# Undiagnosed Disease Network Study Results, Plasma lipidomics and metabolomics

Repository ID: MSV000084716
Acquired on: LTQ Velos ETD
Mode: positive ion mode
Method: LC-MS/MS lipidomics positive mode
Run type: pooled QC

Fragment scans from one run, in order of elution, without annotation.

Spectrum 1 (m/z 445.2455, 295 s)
{"peaks": {"90.9367": 0.03,"116.8805": 0.04,"130.8470": 0.03,"145.1047": 0.11,"149.9610": 0.04,"161.0763": 0.04,"179.0359": 0.05,"187.1946": 0.04,"237.2584": 0.04,"247.7203": 0.04,"264.0457": 0.04,"269.7333": 0.03,"284.8691": 0.09,"300.1447": 0.21,"301.1424": 0.06,"316.8566": 0.13,"326.9579": 0.04,"341.0161": 0.05,"343.1340": 0.12,"356.9016": 0.16,"364.8312": 0.09,"389.4605": 0.04,"405.7907": 0.25,"415.7869": 0.15,"427.3224": 0.06,"445.2440": 1.00}}

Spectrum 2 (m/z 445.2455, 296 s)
{"peaks": {"245.2297": 0.07,"260.2273": 0.14,"271.2133": 0.06,"284.9502": 0.09,"313.1658": 0.07,"315.1711": 0.11,"333.0549": 0.06,"340.9914": 0.10,"343.1975": 0.23,"347.1559": 0.11,"357.2726": 0.09,"360.1631": 0.06,"373.0900": 0.06,"381.2920": 0.10,"382.1414": 0.11,"385.0829": 0.25,"387.1157": 0.26,"399.1717": 0.08,"403.4337": 0.11,"404.1331": 0.06,"409.2170": 0.47,"410.2779": 0.08,"411.0707": 0.06,"417.4489": 0.12,"427.1176": 0.94,"428.0335": 0.24,"428.9680": 1.00,"436.7522": 0.16}}

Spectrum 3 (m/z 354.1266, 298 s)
{"peaks": {"103.0985": 0.48,"123.0760": 0.26,"164.0483": 0.16,"165.0762": 0.11,"183.0870": 0.19,"194.0621": 0.10,"211.0742": 0.21,"217.2520": 0.14,"222.2491": 0.12,"230.1498": 0.40,"231.1772": 0.96,"250.1341": 0.15,"268.3091": 0.16,"292.1502": 0.11,"294.0080": 0.14,"295.0396": 0.36,"296.2146": 0.31,"297.3714": 0.14,"308.2376": 0.25,"309.2691": 0.15,"312.2699": 0.20,"313.1791": 0.12,"318.2231": 0.22,"320.2374": 0.17,"322.1345": 0.14,"335.2338": 0.34,"336.1821": 1.00,"337.1679": 0.47}}

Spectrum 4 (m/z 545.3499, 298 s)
{"peaks": {"96.0805": 1.00,"97.0838": 0.29,"141.1494": 0.03,"184.1830": 0.03,"249.2179": 0.04,"297.6946": 0.04,"343.1275": 0.03,"371.1609": 0.04,"394.0907": 0.04,"496.9301": 0.04}}

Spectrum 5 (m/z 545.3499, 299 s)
{"peaks": {"197.1654": 0.07,"239.1227": 0.09,"267.1797": 0.07,"295.3089": 0.08,"311.2055": 0.07,"343.2320": 0.07,"365.0847": 0.09,"375.3022": 0.12,"394.2035": 0.12,"415.2565": 0.16,"446.9706": 0.09,"450.2226": 0.41,"463.3024": 0.07,"469.2152": 0.10,"471.2332": 0.09,"481.3435": 0.08,"485.1317": 0.76,"486.2528": 0.17,"487.2793": 0.13,"489.1497": 0.08,"491.3745": 0.08,"496.2200": 0.09,"503.1712": 0.09,"504.0591": 0.15,"509.2255": 0.23,"513.3751": 0.16,"527.3275": 1.00,"528.4874": 0.43}}

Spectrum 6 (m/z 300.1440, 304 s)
{"peaks": {"90.0811": 0.09,"107.1177": 0.06,"112.0853": 0.05,"123.0860": 0.06,"124.0728": 0.05,"129.1033": 0.05,"161.0826": 0.08,"168.0110": 0.35,"170.2161": 0.08,"171.0862": 0.16,"181.0793": 0.06,"187.1872": 0.04,"188.0033": 0.05,"210.7990": 0.11,"225.0959": 0.04,"226.2794": 0.05,"237.8960": 0.11,"240.0488": 0.11,"241.0185": 0.23,"244.1298": 0.16,"253.9531": 0.08,"258.2153": 0.07,"259.1203": 0.07,"272.1747": 0.12,"272.9525": 0.06,"282.3190": 0.71,"283.2265": 1.00,"284.1992": 0.10}}

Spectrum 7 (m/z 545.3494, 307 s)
{"peaks": {"188.0451": 0.08,"195.1623": 0.08,"209.1619": 0.09,"311.6918": 0.10,"329.1568": 0.08,"409.3000": 0.11,"414.9895": 0.18,"417.3954": 0.10,"420.3384": 0.12,"423.4340": 0.28,"425.2700": 0.10,"446.9019": 0.16,"450.2047": 0.22,"459.9373": 0.12,"465.2302": 0.15,"466.0680": 0.08,"470.6512": 0.11,"482.2516": 0.08,"485.0664": 0.38,"486.3310": 0.18,"487.2128": 0.22,"499.2797": 0.17,"503.4638": 0.11,"509.1715": 0.24,"513.3574": 0.34,"526.3724": 0.22,"527.3967": 1.00,"528.4800": 0.53}}

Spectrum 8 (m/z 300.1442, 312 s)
{"peaks": {"90.0893": 0.04,"93.0575": 0.02,"117.0458": 0.06,"121.0347": 0.05,"123.0275": 0.05,"142.9705": 0.01,"149.1044": 0.08,"168.0896": 0.11,"195.1963": 0.02,"219.9195": 0.01,"226.1987": 0.13,"227.1062": 0.04,"230.1960": 0.01,"241.1236": 0.05,"242.1852": 0.04,"243.1971": 0.02,"244.0907": 0.09,"246.0756": 0.02,"247.1185": 0.05,"251.9615": 0.03,"253.2335": 0.06,"254.0558": 0.03,"259.1799": 0.03,"263.9836": 0.02,"282.0167": 0.80,"283.1031": 1.00,"284.1960": 0.09,"286.1317": 0.02}}

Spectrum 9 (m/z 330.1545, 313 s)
{"peaks": {"123.0422": 0.04,"141.1129": 0.03,"145.0485": 0.05,"165.0411": 0.06,"169.1196": 0.04,"186.0091": 0.22,"187.1786": 0.02,"207.1591": 1.00,"229.2223": 0.04,"240.2117": 0.03,"248.0072": 0.03,"252.0560": 0.04,"252.9350": 0.02,"258.1670": 0.04,"259.0700": 0.06,"268.2770": 0.45,"269.2774": 0.20,"270.2741": 0.08,"271.2849": 0.08,"272.2080": 0.07,"284.3100": 0.03,"289.1012": 0.03,"292.0086": 0.02,"302.6992": 0.07,"307.1556": 0.02,"312.2677": 0.23,"313.2853": 0.29,"315.1844": 0.03}}

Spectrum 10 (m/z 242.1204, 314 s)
{"peaks": {"106.0502": 0.09,"106.9241": 0.08,"129.9975": 0.03,"138.0815": 0.04,"141.9998": 0.28,"149.1711": 0.06,"154.0855": 0.06,"154.8268": 0.04,"167.2037": 0.05,"168.1853": 0.16,"171.1004": 0.09,"178.1200": 0.06,"180.1902": 0.01,"181.0141": 0.09,"182.0977": 0.46,"184.0892": 0.21,"186.1149": 0.16,"196.0466": 0.02,"197.0894": 0.07,"200.2571": 0.13,"200.9020": 0.19,"205.1454": 0.24,"207.2401": 0.17,"210.0995": 0.08,"215.0707": 0.17,"218.9168": 0.14,"224.2857": 1.00,"237.2186": 0.08}}

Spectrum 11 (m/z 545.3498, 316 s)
{"peaks": {"196.8690": 0.05,"252.0767": 0.08,"253.2831": 0.06,"303.2621": 0.06,"323.1616": 0.06,"341.1836": 0.09,"349.9867": 0.09,"371.0707": 0.11,"397.2222": 0.07,"415.2859": 0.09,"427.2524": 0.09,"429.0645": 0.10,"441.3233": 0.05,"453.0244": 0.05,"460.9190": 0.05,"468.2676": 0.09,"471.2675": 0.08,"475.2064": 0.07,"485.1339": 0.41,"485.9785": 0.06,"487.2584": 0.16,"500.9069": 0.10,"507.0499": 0.17,"509.1226": 0.12,"517.8927": 0.12,"527.1063": 1.00,"528.1324": 0.29,"536.2631": 0.33}}

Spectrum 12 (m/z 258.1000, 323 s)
{"peaks": {"106.1441": 0.05,"107.0912": 0.02,"125.8982": 0.10,"127.1053": 0.05,"137.0877": 0.02,"155.0131": 0.04,"163.9545": 0.09,"167.9261": 0.03,"170.0450": 0.07,"172.1816": 0.06,"184.1411": 0.03,"198.1637": 0.17,"199.0089": 0.12,"199.7952": 0.19,"201.0629": 0.05,"212.9762": 0.17,"214.8000": 0.04,"216.0723": 0.04,"217.2273": 0.04,"223.2709": 0.07,"225.1757": 0.02,"229.1752": 0.04,"230.1310": 0.02,"237.1374": 0.03,"239.2248": 0.22,"240.1989": 0.53,"241.0818": 1.00,"249.1906": 0.03}}

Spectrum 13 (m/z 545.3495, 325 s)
{"peaks": {"139.0264": 0.10,"209.0561": 0.18,"211.1103": 0.09,"278.7744": 0.20,"293.2162": 0.14,"332.8383": 0.11,"359.1704": 0.15,"371.1012": 0.09,"399.4642": 0.10,"415.2997": 0.09,"423.3548": 0.09,"427.3754": 0.13,"445.3567": 0.24,"447.0875": 0.21,"456.3408": 0.15,"457.1346": 0.15,"485.1229": 0.61,"486.8187": 0.27,"487.4287": 0.11,"499.4445": 0.18,"501.1227": 0.11,"509.3314": 0.47,"513.4026": 0.24,"525.3716": 0.15,"526.4775": 0.10,"527.3629": 1.00,"528.4432": 0.35,"536.3735": 0.15}}

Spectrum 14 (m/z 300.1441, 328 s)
{"peaks": {"72.0971": 0.03,"83.0226": 0.05,"90.0306": 0.05,"106.0839": 0.10,"123.0286": 0.05,"127.8927": 0.03,"140.1510": 0.08,"155.1064": 0.02,"155.9616": 0.03,"176.0988": 0.02,"203.1652": 0.04,"205.2621": 0.04,"211.1062": 0.01,"222.2144": 0.03,"232.2331": 0.02,"236.9683": 0.10,"240.2239": 0.01,"243.1098": 0.07,"258.2008": 0.02,"258.8056": 0.03,"272.2150": 0.14,"282.2659": 0.29,"283.1934": 1.00,"284.1847": 0.09}}

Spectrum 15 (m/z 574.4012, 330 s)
{"peaks": {"179.0031": 0.11,"255.2023": 0.14,"291.0154": 0.13,"294.1328": 0.11,"300.1662": 0.13,"343.1656": 0.15,"357.1130": 0.17,"366.1209": 0.12,"416.4720": 0.15,"425.3012": 0.12,"455.1326": 0.24,"476.6668": 0.21,"480.8145": 0.10,"487.2565": 0.46,"488.7162": 0.34,"511.1361": 0.26,"514.2792": 0.21,"516.3369": 0.22,"520.3135": 0.10,"523.4037": 0.13,"537.5690": 0.20,"538.4839": 0.13,"539.3091": 0.20,"542.3277": 0.13,"555.3644": 0.42,"556.2392": 1.00,"557.2003": 1.00,"565.8764": 0.23}}

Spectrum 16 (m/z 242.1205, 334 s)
{"peaks": {"97.0909": 0.04,"106.1076": 0.04,"111.1116": 0.06,"112.0123": 0.02,"112.9883": 0.03,"125.1589": 0.03,"129.0107": 0.02,"136.0638": 0.03,"142.0760": 0.10,"155.0867": 0.03,"158.1012": 0.03,"162.1029": 0.03,"168.0717": 0.10,"172.0344": 0.05,"181.8240": 0.49,"195.1892": 0.04,"197.9487": 0.02,"199.0794": 0.02,"200.0848": 0.12,"204.9880": 0.01,"206.1025": 0.16,"207.2255": 0.08,"212.1022": 0.02,"214.0359": 0.29,"215.0961": 0.04,"224.0289": 1.00,"225.1395": 0.29}}

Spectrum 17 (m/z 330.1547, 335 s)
{"peaks": {"124.0787": 0.06,"136.9801": 0.03,"145.0869": 0.09,"155.1845": 0.02,"186.1071": 0.21,"187.0761": 0.02,"188.0743": 0.03,"207.0349": 1.00,"229.0794": 0.03,"244.1194": 0.02,"245.1382": 0.06,"254.0823": 0.04,"256.1379": 0.02,"267.0597": 0.05,"268.2800": 0.53,"269.2503": 0.24,"270.2019": 0.08,"270.9784": 0.03,"272.1877": 0.10,"273.0278": 0.02,"287.1811": 0.03,"289.3221": 0.02,"293.2614": 0.03,"299.1080": 0.03,"311.1385": 0.07,"312.3147": 0.29,"313.2273": 0.20,"320.7646": 0.06}}

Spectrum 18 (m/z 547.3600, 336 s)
{"peaks": {"133.0450": 0.08,"209.0482": 0.07,"237.1413": 0.08,"279.2618": 0.09,"284.8328": 0.08,"323.3452": 0.07,"357.2674": 0.09,"386.9496": 0.10,"411.4858": 0.08,"448.9363": 0.16,"450.1334": 0.07,"459.5069": 0.11,"462.0667": 0.11,"463.1670": 0.12,"473.1812": 0.08,"486.3011": 0.07,"487.2016": 0.39,"488.1962": 0.14,"489.2719": 0.25,"495.0038": 0.10,"511.2046": 0.38,"512.1947": 0.09,"515.3223": 0.15,"520.1307": 0.08,"528.6993": 0.19,"529.3976": 1.00,"530.3504": 0.88,"538.6688": 0.14}}

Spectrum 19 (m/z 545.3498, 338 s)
{"peaks": {"171.1250": 0.13,"183.9749": 0.26,"283.0799": 0.08,"295.8774": 0.08,"297.1703": 0.09,"303.1606": 0.12,"341.0947": 0.07,"345.2537": 0.21,"354.1240": 0.20,"357.1736": 0.09,"371.3922": 0.09,"385.2577": 0.08,"408.9994": 0.15,"449.2028": 0.09,"460.3693": 0.14,"471.1611": 0.18,"479.0044": 0.23,"485.0506": 0.46,"487.2072": 0.20,"489.9015": 0.22,"497.1083": 0.07,"501.0600": 0.10,"509.6679": 0.07,"513.2305": 0.12,"523.4006": 0.12,"526.2792": 0.15,"527.2922": 1.00,"528.2028": 0.08}}

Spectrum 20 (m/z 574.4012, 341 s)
{"peaks": {"319.3039": 0.19,"372.2066": 0.10,"377.1430": 0.28,"444.2663": 0.16,"445.4829": 0.11,"455.1251": 0.26,"456.1832": 0.10,"476.3571": 0.11,"477.4052": 0.08,"481.2326": 0.14,"485.4843": 0.14,"487.2816": 0.23,"493.6625": 0.09,"497.3574": 0.12,"500.2952": 0.11,"511.1248": 0.13,"514.3767": 0.19,"515.1855": 0.13,"516.4000": 0.44,"523.5778": 0.10,"529.5665": 0.11,"538.6696": 0.10,"539.4417": 0.25,"542.3898": 0.13,"555.5380": 0.42,"556.3512": 0.96,"557.3389": 1.00,"565.7628": 0.22}}

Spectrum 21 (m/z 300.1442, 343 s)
{"peaks": {"99.0727": 0.03,"100.1152": 0.04,"109.0902": 0.07,"112.9916": 0.07,"124.0844": 0.05,"140.1844": 0.04,"165.8424": 0.04,"171.1242": 0.05,"174.0896": 0.13,"175.0721": 0.09,"181.1300": 0.03,"186.0644": 0.03,"200.1624": 0.12,"207.1708": 0.09,"226.0658": 0.18,"230.2710": 0.03,"235.2159": 0.07,"236.1789": 0.06,"238.2110": 0.05,"240.1605": 0.39,"253.9968": 0.04,"257.8504": 0.09,"259.0204": 0.07,"264.2780": 0.23,"265.3065": 0.16,"280.2590": 0.04,"281.9389": 1.00,"283.0059": 0.79}}

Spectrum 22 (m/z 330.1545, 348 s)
{"peaks": {"97.1169": 0.01,"144.9854": 0.03,"185.9833": 0.16,"187.0692": 0.04,"188.2244": 0.01,"198.2050": 0.01,"207.0206": 0.43,"230.2414": 0.01,"231.1842": 0.02,"254.1411": 0.01,"258.2069": 0.02,"267.2081": 0.01,"268.2300": 0.20,"269.2798": 0.08,"270.1624": 0.03,"271.2661": 0.02,"272.2155": 0.03,"273.2029": 0.01,"287.1777": 0.02,"290.0484": 0.01,"294.7560": 0.02,"298.1111": 0.01,"301.0591": 0.03,"302.8898": 0.01,"312.2596": 0.07,"313.1537": 1.00}}

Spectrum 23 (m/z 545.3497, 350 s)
{"peaks": {"123.0833": 0.62,"184.0986": 0.12,"185.0656": 0.49,"211.1038": 0.17,"283.3488": 0.56,"317.2428": 0.15,"339.0998": 0.08,"372.4106": 0.32,"373.2783": 0.08,"385.1182": 0.11,"391.2962": 0.17,"403.2177": 0.16,"421.4018": 0.13,"435.3626": 0.11,"442.7369": 0.12,"445.0576": 0.08,"476.2526": 0.14,"485.1001": 0.12,"487.5526": 0.19,"490.0769": 0.17,"504.0955": 0.13,"510.2874": 0.13,"510.9950": 0.23,"513.4271": 0.15,"526.5330": 0.50,"527.3291": 1.00,"528.4564": 0.24,"536.5231": 0.12}}

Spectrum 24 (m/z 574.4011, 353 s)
{"peaks": {"351.2113": 0.12,"361.6666": 0.08,"369.3795": 0.11,"372.3290": 0.08,"377.3757": 0.17,"400.2549": 0.08,"416.3124": 0.09,"420.3637": 0.11,"431.3425": 0.15,"444.3192": 0.11,"451.4714": 0.18,"452.4219": 0.54,"453.3346": 0.12,"455.3253": 0.42,"460.3063": 0.07,"487.4015": 0.56,"488.5644": 0.21,"489.4492": 0.11,"497.4403": 0.07,"502.7188": 0.14,"506.1875": 0.16,"513.5345": 0.09,"514.3040": 0.07,"539.3864": 0.27,"542.5068": 0.27,"555.3834": 0.21,"556.4810": 1.00,"557.4584": 0.37}}

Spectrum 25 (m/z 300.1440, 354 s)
{"peaks": {"85.0896": 0.01,"106.1013": 0.12,"124.9578": 0.05,"142.0800": 0.02,"154.1784": 0.03,"168.2101": 0.16,"194.2137": 0.25,"200.0691": 0.05,"205.2524": 0.03,"207.9921": 0.03,"225.1203": 0.18,"226.2338": 0.07,"240.1474": 0.31,"240.9320": 0.09,"245.2911": 0.04,"254.2255": 0.18,"256.2610": 0.01,"258.0473": 0.12,"265.2850": 0.04,"266.3202": 0.06,"268.3107": 0.07,"270.3045": 0.02,"273.0234": 0.02,"280.2690": 0.07,"282.2452": 1.00,"283.2535": 0.90,"300.1435": 0.63}}

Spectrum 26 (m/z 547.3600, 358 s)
{"peaks": {"197.0729": 0.04,"210.9571": 0.04,"264.3232": 0.04,"291.0320": 0.04,"302.8750": 0.05,"341.2635": 0.04,"387.3600": 0.05,"399.1900": 0.04,"411.1253": 0.05,"417.2166": 0.11,"433.3138": 0.05,"440.7238": 0.04,"449.1686": 0.09,"459.2224": 0.09,"475.7310": 0.07,"487.1744": 0.64,"488.2990": 0.16,"489.2442": 0.12,"493.4298": 0.06,"504.5526": 0.04,"505.3148": 0.05,"511.4050": 0.09,"515.2662": 0.05,"526.0588": 0.04,"528.5118": 0.20,"529.3320": 1.00,"530.3558": 0.93,"538.2939": 0.37}}

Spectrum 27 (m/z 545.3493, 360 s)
{"peaks": {"179.0750": 0.03,"185.0582": 0.15,"255.3025": 0.20,"275.0425": 0.07,"283.2151": 0.12,"440.9098": 0.14,"484.2368": 0.11,"485.5284": 0.20,"524.2706": 0.03,"525.5445": 0.06,"526.3315": 0.20,"527.3304": 1.00,"528.1935": 0.04}}

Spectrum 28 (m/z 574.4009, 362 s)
{"peaks": {"218.0893": 0.10,"263.3173": 0.21,"280.1747": 0.13,"291.0606": 0.12,"292.2451": 0.13,"305.0667": 0.20,"367.0826": 0.17,"388.3736": 0.17,"411.3279": 0.20,"415.3222": 0.19,"431.1978": 0.22,"450.1304": 0.12,"455.3051": 0.14,"465.3110": 0.17,"480.9224": 0.15,"487.3487": 0.79,"488.3319": 1.00,"489.1192": 0.17,"489.8828": 0.15,"509.2978": 0.11,"511.1993": 0.22,"514.7696": 0.31,"537.6361": 0.32,"539.0396": 0.15,"547.2391": 0.17,"555.4997": 0.46,"556.3898": 0.51,"557.3840": 0.46}}

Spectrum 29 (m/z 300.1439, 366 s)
{"peaks": {"101.0681": 0.10,"106.1242": 0.05,"106.9864": 0.05,"117.9969": 0.03,"123.9614": 0.02,"138.1732": 0.12,"141.1397": 0.03,"151.1715": 0.09,"152.0874": 0.06,"159.0824": 0.12,"160.1676": 0.07,"168.0387": 0.10,"194.2314": 0.09,"199.2524": 0.08,"200.2261": 0.03,"202.2301": 0.05,"209.1322": 0.02,"210.0649": 0.06,"214.9375": 0.10,"234.1152": 0.03,"240.0247": 0.02,"256.1657": 0.12,"259.2086": 0.22,"267.8391": 0.07,"269.0764": 0.11,"282.2642": 0.75,"283.2277": 1.00,"284.0017": 0.13}}

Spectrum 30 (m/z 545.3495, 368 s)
{"peaks": {"138.9396": 0.15,"199.1217": 0.08,"222.0850": 0.11,"264.1954": 0.08,"293.3095": 0.09,"367.4281": 0.08,"373.2311": 0.14,"379.1363": 0.07,"383.1393": 0.07,"403.3147": 0.16,"411.1049": 0.13,"415.2419": 0.12,"419.3216": 0.08,"425.0443": 0.08,"459.8991": 0.19,"461.2683": 0.07,"463.3806": 0.11,"471.3414": 0.09,"484.2175": 0.35,"485.2967": 0.12,"488.4681": 0.08,"489.4674": 0.28,"491.3240": 0.07,"492.9868": 0.17,"500.9180": 0.06,"506.9941": 0.21,"526.3979": 0.31,"527.2462": 1.00}}

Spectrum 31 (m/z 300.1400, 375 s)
{"peaks": {"95.1013": 0.05,"114.0667": 0.29,"121.8962": 0.05,"131.0956": 0.04,"147.0998": 0.12,"152.1827": 0.06,"153.1412": 0.04,"158.1749": 0.04,"161.0816": 0.05,"168.1685": 0.23,"183.0911": 0.09,"189.2350": 0.09,"199.1002": 0.07,"200.2394": 0.06,"211.0110": 0.09,"240.1039": 0.19,"243.2039": 0.06,"245.2648": 0.17,"255.2375": 0.04,"257.2612": 0.07,"258.1916": 0.13,"259.0786": 0.16,"264.2901": 0.15,"265.0747": 0.18,"271.1713": 0.08,"272.2208": 0.08,"282.2474": 1.00,"283.2676": 0.56}}

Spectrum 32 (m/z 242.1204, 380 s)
{"peaks": {"87.0197": 0.04,"98.1031": 0.10,"99.9758": 0.09,"102.0776": 0.04,"106.0343": 0.08,"126.0536": 0.12,"143.8366": 0.10,"145.8098": 0.04,"152.0657": 0.11,"161.9221": 0.05,"169.0632": 0.12,"171.1234": 0.06,"176.1657": 0.03,"177.9801": 0.10,"181.1490": 0.11,"182.1304": 1.00,"182.9045": 0.08,"191.1356": 0.24,"196.1492": 0.13,"198.0078": 0.18,"200.2103": 0.22,"200.9823": 0.15,"210.0275": 0.03,"211.9269": 0.13,"213.9062": 0.16,"224.1160": 0.85,"225.2137": 0.66}}

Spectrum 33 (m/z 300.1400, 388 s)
{"peaks": {"97.9553": 0.03,"106.0092": 0.03,"112.9285": 0.02,"133.0612": 0.03,"154.1231": 0.06,"155.1901": 0.14,"163.9052": 0.04,"166.1301": 0.03,"167.0959": 0.03,"170.0933": 0.03,"171.2053": 0.10,"194.2020": 0.05,"206.9432": 0.05,"215.7657": 0.04,"217.9568": 0.04,"223.1531": 0.04,"225.1130": 0.09,"226.1235": 0.09,"228.0995": 0.03,"238.1128": 0.05,"243.1347": 0.04,"256.2548": 0.08,"264.1797": 0.11,"265.1894": 0.10,"273.1033": 0.06,"282.2700": 0.32,"283.1944": 1.00,"284.0825": 0.20}}

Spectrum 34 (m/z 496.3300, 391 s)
{"peaks": {"104.0313": 0.09,"105.0277": 0.04,"184.0002": 0.31,"185.0036": 0.12,"185.9866": 0.07,"476.2828": 0.04,"477.2876": 0.49,"478.2619": 1.00,"479.3445": 0.01}}

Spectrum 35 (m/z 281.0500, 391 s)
{"peaks": {"121.0574": 0.06,"123.1324": 0.05,"129.1117": 0.06,"148.9043": 0.17,"150.0593": 0.11,"151.1376": 0.05,"152.1198": 0.04,"155.1343": 0.07,"169.2083": 0.06,"181.0346": 0.06,"193.1073": 0.05,"195.2025": 0.03,"197.1833": 0.05,"199.2209": 0.04,"205.0882": 0.17,"205.9475": 0.27,"207.1159": 0.49,"217.1195": 0.04,"223.0999": 0.09,"231.1907": 0.04,"235.1183": 0.15,"237.1896": 0.04,"245.1697": 0.29,"249.0111": 0.04,"263.2449": 1.00,"264.1318": 0.09,"265.1205": 0.12,"267.0915": 0.05}}

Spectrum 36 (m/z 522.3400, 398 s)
{"peaks": {"124.9340": 0.02,"184.0566": 0.83,"185.0439": 0.35,"186.0433": 0.26,"457.3698": 0.01,"458.4844": 0.01,"467.4121": 0.01,"468.4549": 0.01,"485.4464": 0.02,"486.3746": 0.02,"502.3689": 0.05,"503.4000": 0.15,"504.3395": 1.00,"505.1039": 0.01}}

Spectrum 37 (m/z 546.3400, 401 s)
{"peaks": {"184.0240": 0.36,"184.9924": 0.12,"185.9853": 0.04,"403.1714": 0.01,"485.2041": 0.02,"526.3353": 0.03,"527.3156": 1.00,"528.2880": 0.80,"529.2808": 0.58}}

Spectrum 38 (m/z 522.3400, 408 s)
{"peaks": {"104.1068": 0.43,"105.1101": 0.15,"106.1105": 0.02,"124.9993": 0.02,"184.0732": 1.00,"185.0768": 0.41,"186.0777": 0.28,"259.1138": 0.01,"339.2795": 0.02,"445.2610": 0.01,"504.3345": 0.12,"522.3456": 0.31}}

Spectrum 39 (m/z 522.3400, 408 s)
{"peaks": {"184.0536": 0.24,"185.0496": 0.09,"186.0397": 0.06,"502.3593": 0.05,"503.3612": 0.30,"504.3325": 1.00}}

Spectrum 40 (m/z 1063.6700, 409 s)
{"peaks": {"104.1068": 0.62,"105.1103": 0.01,"124.9998": 0.04,"184.0733": 1.00,"258.1103": 0.03,"337.2735": 0.01,"483.2484": 0.08,"484.2521": 0.09,"485.2546": 0.05,"502.3297": 0.08,"520.3401": 0.41,"526.3298": 0.08,"542.3229": 0.02,"543.3261": 0.02,"544.3399": 0.41}}

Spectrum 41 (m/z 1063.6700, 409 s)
{"peaks": {"483.1529": 0.02,"484.1622": 0.03,"485.2556": 0.02,"502.2434": 0.15,"520.2248": 0.79,"526.2264": 0.15,"534.2557": 0.06,"542.2402": 0.10,"543.2990": 0.18,"544.2377": 1.00,"558.2292": 0.06,"623.3170": 0.19,"647.3112": 0.21,"1004.5252": 0.02}}

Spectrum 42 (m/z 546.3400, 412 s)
{"peaks": {"184.0124": 0.18,"185.1023": 0.06,"186.0804": 0.05,"307.1160": 0.03,"308.0211": 0.01,"335.2979": 0.01,"403.1724": 0.03,"433.1141": 0.04,"434.1474": 0.08,"485.2390": 0.09,"486.3291": 0.02,"487.2779": 0.03,"510.8264": 0.01,"526.3406": 0.03,"527.3242": 0.09,"528.3016": 1.00,"529.3073": 0.86}}

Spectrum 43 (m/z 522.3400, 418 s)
{"peaks": {"104.1068": 0.43,"105.1102": 0.15,"106.1104": 0.01,"124.9996": 0.02,"167.9795": 0.03,"184.0733": 1.00,"185.0770": 0.40,"186.0778": 0.26,"258.1111": 0.01,"259.1143": 0.01,"339.2796": 0.01,"461.2032": 0.10,"504.3354": 0.12,"522.3456": 0.29}}

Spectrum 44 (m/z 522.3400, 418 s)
{"peaks": {"184.0463": 0.18,"185.0256": 0.08,"186.0058": 0.05,"461.2082": 0.07,"502.3414": 0.04,"503.3352": 0.10,"504.3243": 1.00}}

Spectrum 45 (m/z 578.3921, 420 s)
{"peaks": {"146.9914": 0.19,"165.0213": 0.20,"183.0789": 0.07,"193.0195": 0.05,"211.0724": 0.11,"245.1501": 0.04,"263.1927": 0.07,"279.1245": 0.10,"280.1623": 0.04,"339.2822": 0.04,"349.3417": 0.13,"350.3008": 0.08,"355.1437": 0.07,"403.3631": 0.08,"420.6606": 0.04,"421.2925": 0.09,"447.3175": 0.04,"464.4621": 0.04,"518.1904": 0.04,"519.1599": 0.04,"520.2720": 0.89,"523.5165": 0.07,"535.2053": 0.05,"541.4929": 0.19,"542.3854": 0.15,"559.4005": 1.00,"560.3828": 0.72,"561.3040": 0.10}}

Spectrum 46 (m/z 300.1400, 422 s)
{"peaks": {"73.0943": 0.07,"104.9274": 0.06,"105.9562": 0.08,"111.0842": 0.09,"137.0849": 0.05,"138.9861": 0.04,"149.1944": 0.11,"156.1456": 0.28,"164.0933": 0.06,"167.9955": 0.17,"176.1601": 0.05,"200.0667": 0.10,"201.2458": 0.06,"205.0920": 0.09,"209.2463": 0.05,"210.9618": 0.04,"213.1197": 0.03,"241.0978": 0.08,"243.9505": 0.33,"245.8355": 0.04,"265.2763": 0.22,"266.1707": 0.04,"268.2448": 0.09,"272.1261": 0.20,"281.2276": 0.15,"283.2559": 1.00}}

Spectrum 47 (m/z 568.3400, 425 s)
{"peaks": {"104.1068": 0.07,"146.9818": 0.61,"184.0733": 0.12,"267.1632": 0.02,"341.0810": 0.03,"363.2896": 0.26,"375.2505": 0.09,"376.2544": 0.02,"385.2712": 0.13,"455.2172": 1.00,"456.2205": 0.25,"508.2548": 0.01,"509.2636": 0.89,"550.3267": 0.01,"568.3422": 0.64}}

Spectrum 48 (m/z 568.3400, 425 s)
{"peaks": {"184.0320": 0.01,"267.1077": 0.01,"341.1795": 0.01,"375.4027": 0.01,"385.2754": 0.03,"455.2337": 0.31,"456.2242": 0.10,"508.3328": 0.03,"509.2491": 1.00,"510.2102": 0.01,"549.4306": 0.01,"550.3483": 0.09,"551.5046": 0.01}}

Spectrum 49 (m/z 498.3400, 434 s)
{"peaks": {"104.1068": 0.03,"105.1099": 0.01,"124.9999": 0.02,"184.0732": 1.00,"185.0769": 0.41,"186.0776": 0.35,"480.3336": 0.04,"498.3436": 0.06}}

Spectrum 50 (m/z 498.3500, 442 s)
{"peaks": {"104.1069": 0.08,"105.1104": 0.03,"184.0734": 1.00,"185.0770": 0.41,"186.0778": 0.33,"480.3365": 0.06,"498.3460": 0.15}}

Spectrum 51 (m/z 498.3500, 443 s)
{"peaks": {"124.9710": 0.02,"184.0013": 0.62,"185.0248": 0.31,"186.0197": 0.23,"437.1941": 0.01,"478.3858": 0.04,"479.3500": 0.06,"480.3047": 1.00,"481.2482": 0.03}}
